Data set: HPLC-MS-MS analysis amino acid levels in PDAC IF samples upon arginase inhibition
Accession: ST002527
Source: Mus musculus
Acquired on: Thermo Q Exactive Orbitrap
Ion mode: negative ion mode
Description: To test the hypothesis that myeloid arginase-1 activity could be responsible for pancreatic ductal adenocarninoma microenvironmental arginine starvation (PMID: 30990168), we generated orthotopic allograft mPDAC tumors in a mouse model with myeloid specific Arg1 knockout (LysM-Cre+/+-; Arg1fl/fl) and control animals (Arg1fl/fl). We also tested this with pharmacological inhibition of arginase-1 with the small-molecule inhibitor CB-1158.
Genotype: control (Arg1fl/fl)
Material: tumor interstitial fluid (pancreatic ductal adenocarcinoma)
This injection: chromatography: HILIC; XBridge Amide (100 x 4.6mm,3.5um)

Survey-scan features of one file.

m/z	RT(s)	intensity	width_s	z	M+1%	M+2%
61.9896	744	4.2e4	15	-	-	-
140.9863	744	2.4e4	45	-	-	-
130.0920	744	1.5e4	13	-	-	-
108.0294	744	1.4e4	74	-	-	-
179.9446	744	1.2e4	13	-	-	-
176.9493	746	1.6e5	25	-	-	-
158.9931	746	1.4e5	25	-	-	-
236.9159	746	3.6e4	18	-	-	-
85.0082	746	3.5e4	30	-	-	-
200.9857	746	2.2e4	12	-	-	-
296.9373	746	2.2e4	22	-	-	-
154.9282	746	1.7e4	36	-	-	-
226.0124	746	1.4e4	34	-	-	-
96.9664	746	1.2e4	15	-	-	-
418.0176	746	1.1e4	45	-	-	-
99.9714	747	3.6e4	28	-	-	-
100.9686	747	1.8e4	56	-	-	-
260.9525	747	1.7e4	21	-	-	-
214.9224	747	1.6e4	21	-	-	-
89.0219	749	1.8e5	19	-	-	-
178.9451	749	9.3e4	24	-	-	-
141.0115	749	4.9e4	40	-	-	-
156.9841	749	2.6e4	37	-	-	-
177.9489	749	1.4e4	46	-	-	-
258.9566	750	1.5e4	12	-	-	-
218.1115	751	1.2e4	31	-	-	-
253.9777	751	1.2e4	13	-	-	-
323.1461	751	1.2e4	21	-	-	-
89.0152	753	5.8e4	27	-	-	-
89.0365	753	5.1e4	15	-	-	-
141.0125	753	4.2e4	13	-	-	-
61.0203	753	2.9e4	7	-	-	-
138.0753	753	1.5e4	18	-	-	-
138.0883	755	5.2e4	25	-	-	-
142.9788	755	1.6e4	74	-	-	-
89.0338	757	4.3e4	24	-	-	-
88.8503	757	2.6e4	15	-	-	-
127.0013	759	1.4e5	81	-	-	-
92.0346	759	9.2e4	20	-	-	-
130.0924	759	1.8e4	33	-	-	-
116.0759	759	1.1e4	10	-	-	-
141.0227	760	5.4e4	105	-	-	-
270.9348	760	1.6e4	33	-	-	-
125.9000	762	2.9e4	11	-	-	-
157.0618	763	1.5e4	54	-	-	-
89.2008	763	1.3e4	21	-	-	-
99.0199	763	1.2e4	24	-	-	-
159.0857	763	1.2e4	61	-	-	-
87.0090	765	3.4e5	15	-	-	-
89.0473	765	9.7e4	47	-	-	-
89.1128	765	8.8e4	11	-	-	-
89.0154	765	6.4e4	8	-	-	-
89.0011	765	6.1e4	8	-	-	-
141.1926	765	1.7e4	12	-	-	-
140.9980	765	1.3e4	42	-	-	-
277.1810	765	1.3e4	39	-	-	-
149.0467	765	1.2e4	15	-	-	-
133.0091	768	1.2e4	17	-	-	-
89.0344	770	5.4e4	14	-	-	-
88.9361	770	5.2e4	9	-	-	-
173.1296	770	1.7e4	23	-	-	-
97.9740	770	1.7e4	75	-	-	-
100.0404	770	1.4e4	36	-	-	-
185.1183	770	1.1e4	7	-	-	-
74.0249	771	4.3e5	4	-	-	-
141.0115	772	4.6e4	20	-	-	-
114.9363	772	4.0e4	42	-	-	-
89.4173	772	3.3e4	9	-	-	-
88.6344	772	3.1e4	11	-	-	-
130.0823	772	1.6e4	23	-	-	-
89.0437	774	4.0e4	32	-	-	-
89.0063	775	1.2e4	56	-	-	-
110.8989	777	4.9e4	91	-	-	-
141.0113	777	4.6e4	30	-	-	-
254.0153	777	2.3e4	47	-	-	-
141.0622	777	2.1e4	114	-	-	-
135.9210	777	1.1e4	21	-	-	-
92.9280	779	1.5e5	12	-	-	-
89.0027	779	7.1e4	9	-	-	-
96.9220	779	1.5e4	12	-	-	-
159.0299	779	1.2e4	11	-	-	-
218.1113	779	1.2e4	17	-	-	-
87.0090	780	3.9e5	14	-	-	-
62.0014	780	1.3e4	81	-	-	-
105.9603	780	1.2e4	17	-	-	-
121.0295	782	5.8e5	15	-	-	-
74.0249	782	4.7e5	49	-	-	-
142.9987	782	5.6e4	41	-	-	-
125.9002	782	3.5e4	21	-	-	-
135.0302	782	2.7e4	43	-	-	-
130.0835	782	1.3e4	11	-	-	-
126.9051	783	2.4e5	83	-	-	-
140.9862	783	2.7e4	17	-	-	-
138.0881	783	2.2e4	11	-	-	-
121.0131	783	2.2e4	68	-	-	-
294.9605	783	1.6e4	104	-	-	-
135.9452	783	1.3e4	30	-	-	-
135.0185	783	1.2e4	58	-	-	-
117.0458	783	1.1e4	12	-	-	-
77.0156	783	1.1e4	14	-	-	-
270.7784	785	4.9e4	37	-	-	-
268.7788	785	4.6e4	40	-	-	-
60.0197	785	2.4e4	14	-	-	-
398.0318	785	1.7e4	56	-	-	-
270.9348	785	1.6e4	44	-	-	-
194.9556	785	1.5e4	85	-	-	-
78.9191	785	1.4e4	74	-	-	-
121.9997	785	1.3e4	27	-	-	-
228.9934	786	5.8e4	84	-	-	-
89.0018	788	1.1e5	26	-	-	-
89.0435	788	3.4e4	8	-	-	-
154.9952	788	1.7e4	12	-	-	-
219.0072	788	1.6e4	50	-	-	-
310.9022	788	1.3e4	34	-	-	-
61.9750	788	1.3e4	122	-	-	-
233.0302	788	1.2e4	57	-	-	-
162.9399	788	1.2e4	27	-	-	-
257.1144	788	1.2e4	14	-	-	-
137.1046	789	6.5e5	12	-	-	-
89.0338	789	5.7e4	8	-	-	-
125.8999	789	3.7e4	18	-	-	-
139.0232	789	2.7e4	49	-	-	-
156.9843	789	2.6e4	50	-	-	-
212.9272	789	2.5e4	140	-	-	-
140.9719	789	2.0e4	65	-	-	-
110.0359	789	1.3e4	8	-	-	-
156.0304	789	1.2e4	26	-	-	-
360.7146	789	1.1e4	20	-	-	-
98.9718	791	3.9e5	21	-	-	-
180.8403	791	5.2e4	38	-	-	-
320.0478	791	3.6e4	30	-	-	-
272.7756	791	1.8e4	35	-	-	-
227.9997	791	1.6e4	66	-	-	-
149.0470	791	1.2e4	24	-	-	-
176.8434	792	9.8e4	40	-	-	-
155.0083	792	1.8e4	74	-	-	-
290.9043	792	1.7e4	30	-	-	-
312.8982	792	1.6e4	30	-	-	-
170.9023	792	1.2e4	14	-	-	-
258.9569	794	1.7e4	31	-	-	-
320.9969	794	1.5e4	11	-	-	-
175.9533	794	1.5e4	50	-	-	-
260.9525	794	1.4e4	21	-	-	-
103.0400	795	5.5e5	87	-	-	-
89.0339	795	5.7e4	15	-	-	-
140.9860	795	2.7e4	6	-	-	-
89.0131	795	2.3e4	21	-	-	-
61.9752	795	1.2e4	11	-	-	-
279.9967	795	1.2e4	29	-	-	-
85.0082	795	1.1e4	26	-	-	-
121.0299	797	6.5e5	11	-	-	-
87.0091	797	4.3e5	11	-	-	-
141.0125	797	3.3e4	21	-	-	-
243.0985	797	1.7e4	47	-	-	-
332.9515	797	1.6e4	41	-	-	-
371.0059	797	1.2e4	23	-	-	-
89.0145	798	5.4e4	9	-	-	-
60.0197	798	2.5e4	21	-	-	-
80.9171	798	1.7e4	46	-	-	-
172.0617	798	1.1e4	17	-	-	-
137.1045	801	5.8e5	11	-	-	-
293.0285	801	1.3e5	38	-	-	-
328.9591	801	5.1e4	40	-	-	-
141.0115	801	4.5e4	53	-	-	-
89.0436	801	3.2e4	14	-	-	-
254.9743	801	2.8e4	41	-	-	-
253.9779	801	1.5e4	49	-	-	-
99.0198	801	1.2e4	93	-	-	-
89.0467	803	7.1e4	12	-	-	-
89.0389	803	2.0e4	15	-	-	-
253.0928	803	1.6e4	43	-	-	-
311.9747	803	1.2e4	57	-	-	-
89.0349	804	4.6e4	35	-	-	-
158.9954	804	2.0e4	21	-	-	-
90.0307	804	1.4e4	15	-	-	-
87.0090	806	4.8e5	9	-	-	-
278.0005	806	8.2e4	50	-	-	-
132.0918	806	1.2e4	17	-	-	-
105.9894	806	1.2e4	9	-	-	-
294.0291	806	1.2e4	11	-	-	-
250.9815	808	4.7e5	50	-	-	-
252.9784	808	2.0e5	52	-	-	-
89.0020	808	1.1e5	9	-	-	-
295.0255	808	5.0e4	37	-	-	-
236.9529	808	4.5e4	52	-	-	-
355.9782	808	1.7e4	32	-	-	-
195.9058	808	1.5e4	28	-	-	-
137.1046	809	6.0e5	17	-	-	-
89.0475	809	1.1e5	27	-	-	-
89.0149	809	6.8e4	18	-	-	-
89.0435	809	2.8e4	6	-	-	-
135.0300	809	2.1e4	34	-	-	-
189.0769	809	1.1e4	20	-	-	-
92.0346	811	1.2e5	37	-	-	-
89.0344	811	6.0e4	11	-	-	-
61.0202	811	3.3e4	8	-	-	-
89.1999	811	2.9e4	12	-	-	-
115.0208	811	1.6e4	67	-	-	-
100.0404	811	1.3e4	61	-	-	-
87.0091	812	4.7e5	6	-	-	-
296.9373	814	1.3e4	14	-	-	-
169.0871	815	1.3e4	41	-	-	-
103.0400	817	5.8e5	21	-	-	-
75.0089	817	4.0e5	98	-	-	-
61.0200	817	2.7e4	6	-	-	-
92.0345	818	1.3e5	11	-	-	-
213.0043	818	1.3e4	18	-	-	-
144.0302	818	1.2e4	34	-	-	-
87.0091	820	5.3e5	8	-	-	-
88.8496	820	4.0e4	26	-	-	-
140.9861	820	2.5e4	20	-	-	-
141.0556	820	1.2e4	26	-	-	-
244.9609	820	1.2e4	23	-	-	-
219.0072	820	1.1e4	37	-	-	-
125.9002	821	4.8e4	47	-	-	-
135.0307	821	2.2e4	40	-	-	-
89.4183	821	1.6e4	15	-	-	-
96.9601	821	1.4e4	116	-	-	-
114.0560	823	5.0e5	14	-	-	-
75.0089	823	4.4e5	9	1	3	-
155.0083	823	1.8e4	28	-	-	-
398.0317	823	1.3e4	34	-	-	-
103.0400	824	5.9e5	8	-	-	-
119.0305	824	2.4e4	23	-	-	-
89.0219	826	2.4e5	35	-	-	-
89.0151	826	5.8e4	11	-	-	-
105.9604	826	1.4e4	34	-	-	-
130.0824	826	1.4e4	9	-	-	-
215.0328	826	1.3e4	29	-	-	-
159.0299	826	1.3e4	41	-	-	-
98.9667	827	4.4e5	15	-	-	-
260.9525	827	1.3e4	12	-	-	-
306.0767	827	1.1e4	21	-	-	-
89.0024	829	1.1e5	28	-	-	-
140.9721	829	1.8e4	32	-	-	-
175.9533	829	1.5e4	23	-	-	-
62.9853	829	1.2e4	103	-	-	-
137.1046	830	5.2e5	14	-	-	-
270.7785	830	6.1e4	26	-	-	-
119.0307	830	2.9e4	40	-	-	-
290.9047	830	1.8e4	15	-	-	-
362.7145	830	1.6e4	17	-	-	-
279.9969	830	1.5e4	26	-	-	-
227.9898	830	1.4e4	70	-	-	-
366.8865	830	1.4e4	25	-	-	-
127.0766	830	1.4e4	49	-	-	-
86.0253	830	1.2e4	61	-	-	-
269.2486	830	1.2e4	14	-	-	-
87.0091	832	6.3e5	12	-	-	-
75.0089	832	4.3e5	14	-	-	-
129.0558	832	3.2e5	195	-	-	-
146.9660	832	8.8e4	26	-	-	-
268.7788	832	7.1e4	26	-	-	-
258.9568	832	1.8e4	26	-	-	-
272.8832	832	1.6e4	20	-	-	-
88.6340	832	1.5e4	23	-	-	-
279.0004	832	1.4e4	18	-	-	-
131.0544	832	1.4e4	32	-	-	-
62.0017	832	1.4e4	25	-	-	-
312.8980	832	1.4e4	15	-	-	-
285.2709	832	1.1e4	43	-	-	-
114.9803	832	1.1e4	9	-	-	-
182.8371	834	1.6e4	26	-	-	-
210.9830	834	1.5e4	76	-	-	-
332.9519	834	1.5e4	25	-	-	-
336.9713	834	1.3e4	35	-	-	-
243.0986	834	1.1e4	55	-	-	-
89.0476	835	1.2e5	29	-	-	-
88.8502	837	3.3e4	31	-	-	-
76.9701	837	1.9e4	66	-	-	-
154.9966	837	1.4e4	12	-	-	-
127.0013	838	1.3e5	29	-	-	-
141.0117	838	4.3e4	26	-	-	-
135.9452	838	1.8e4	18	-	-	-
103.0400	840	6.3e5	15	-	-	-
92.0346	840	1.7e5	18	-	-	-
141.0226	840	4.0e4	28	-	-	-
89.0385	840	2.1e4	25	-	-	-
271.2280	840	1.6e4	26	-	-	-
227.2017	840	1.6e4	61	-	-	-
329.9587	840	1.4e4	14	-	-	-
418.0179	840	1.3e4	57	-	-	-
220.0827	840	1.1e4	14	-	-	-
88.9360	841	5.7e4	8	-	-	-
226.0123	841	1.3e4	9	-	-	-
222.0983	841	1.3e4	15	-	-	-
187.1340	841	1.2e4	55	-	-	-
89.0341	843	5.7e4	11	-	-	-
125.9001	843	4.7e4	17	-	-	-
114.9362	843	3.3e4	9	-	-	-
87.0203	843	1.7e4	32	-	-	-
131.0544	843	1.3e4	14	-	-	-
121.0506	843	1.2e4	40	-	-	-
101.0356	843	1.2e4	49	-	-	-
89.0222	844	2.5e5	34	-	-	-
89.0017	844	1.1e5	14	-	-	-
141.0223	844	3.8e4	34	-	-	-
140.9716	844	1.6e4	52	-	-	-
158.9702	844	1.6e4	29	-	-	-
141.0112	846	4.1e4	11	-	-	-
119.0308	846	3.4e4	35	-	-	-
154.9952	846	2.0e4	55	-	-	-
130.0824	846	1.6e4	11	-	-	-
144.0303	846	1.3e4	14	-	-	-
92.0345	847	1.5e5	9	-	-	-
113.0357	847	1.6e4	52	-	-	-
141.1927	847	1.3e4	28	-	-	-
163.0731	847	1.2e4	12	-	-	-
178.9838	847	1.2e4	12	-	-	-
114.9362	849	3.4e4	17	-	-	-
89.4171	849	1.9e4	31	-	-	-
170.0461	849	1.6e4	24	-	-	-
103.0400	850	6.3e5	11	-	-	-
189.0769	850	1.6e4	14	-	-	-
89.0479	852	1.1e5	6	-	-	-
88.6346	852	2.1e4	15	-	-	-
169.0872	854	1.4e4	15	-	-	-
61.0203	855	3.5e4	18	-	-	-
135.0309	855	2.6e4	47	-	-	-
332.9518	855	1.6e4	38	-	-	-
89.0148	857	6.4e4	8	-	-	-
125.9003	857	4.3e4	9	-	-	-
136.1014	857	1.5e4	26	-	-	-
199.1340	857	1.2e4	32	-	-	-
278.9996	857	1.2e4	9	-	-	-
132.0915	857	1.2e4	18	-	-	-
141.0225	858	4.1e4	38	-	-	-
89.4173	858	2.7e4	38	-	-	-
105.9893	858	1.5e4	23	-	-	-
175.9534	858	1.4e4	18	-	-	-
311.1688	858	1.4e4	131	-	-	-
159.9653	858	1.2e4	26	-	-	-
105.9603	858	1.2e4	24	-	-	-
219.0073	860	1.6e4	15	-	-	-
83.0507	860	1.3e4	38	-	-	-
329.9587	860	1.3e4	9	-	-	-
178.9451	860	1.3e4	24	-	-	-
257.1142	860	1.2e4	17	-	-	-
96.0093	861	1.6e4	9	-	-	-
89.0091	861	1.4e4	17	-	-	-
236.9162	861	1.3e4	17	-	-	-
98.9667	864	4.9e5	31	-	-	-
127.0013	864	1.1e5	15	-	-	-
88.9361	864	6.4e4	29	-	-	-
141.0112	864	4.4e4	29	-	-	-
294.9417	864	1.6e4	15	-	-	-
194.9557	864	1.5e4	34	-	-	-
89.0026	866	1.1e5	18	-	-	-
89.0144	866	6.5e4	12	-	-	-
119.0307	866	3.0e4	27	-	-	-
156.9841	866	2.9e4	109	-	-	-
222.7914	866	1.7e4	28	-	-	-
218.1115	866	1.3e4	54	-	-	-
74.0249	867	3.3e5	11	-	-	-
92.0345	867	1.9e5	23	-	-	-
125.9002	867	4.9e4	15	-	-	-
88.8495	867	3.8e4	17	-	-	-
142.9984	867	2.7e4	17	-	-	-
135.0313	867	2.5e4	11	-	-	-
258.9571	867	1.4e4	18	-	-	-
112.9993	867	1.3e4	40	-	-	-
121.9996	867	1.2e4	41	-	-	-
89.1128	869	8.9e4	14	-	-	-
360.7149	869	1.7e4	24	-	-	-
199.0976	869	1.2e4	47	-	-	-
141.1926	869	1.1e4	28	-	-	-
290.9049	869	1.1e4	20	-	-	-
98.9667	870	5.3e5	14	-	-	-
126.9051	870	3.4e5	38	-	-	-
270.8981	870	1.3e4	23	-	-	-
96.9664	872	1.5e4	31	-	-	-
398.0324	873	1.3e4	26	-	-	-
187.1341	875	1.2e4	8	-	-	-
61.9754	876	1.5e4	32	-	-	-
75.0089	879	4.9e5	26	-	-	-
88.9361	881	6.1e4	11	-	-	-
125.9002	881	5.4e4	11	-	-	-
114.9363	881	4.8e4	28	-	-	-
119.0315	881	3.5e4	18	-	-	-
92.0346	882	2.0e5	18	-	-	-
122.0248	882	7.9e4	87	-	-	-
89.0149	882	6.1e4	24	-	-	-
258.9208	882	1.3e4	9	-	-	-
189.0769	882	1.2e4	11	-	-	-
310.9485	886	1.3e4	11	-	-	-
114.9207	886	1.3e4	24	-	-	-
234.0983	886	1.2e4	11	-	-	-
89.0008	887	4.6e4	14	-	-	-
89.2011	890	8.6e4	11	-	-	-
88.9961	892	3.2e4	8	-	-	-
167.9834	892	1.5e4	6	-	-	-
89.0479	893	1.2e5	5	-	-	-
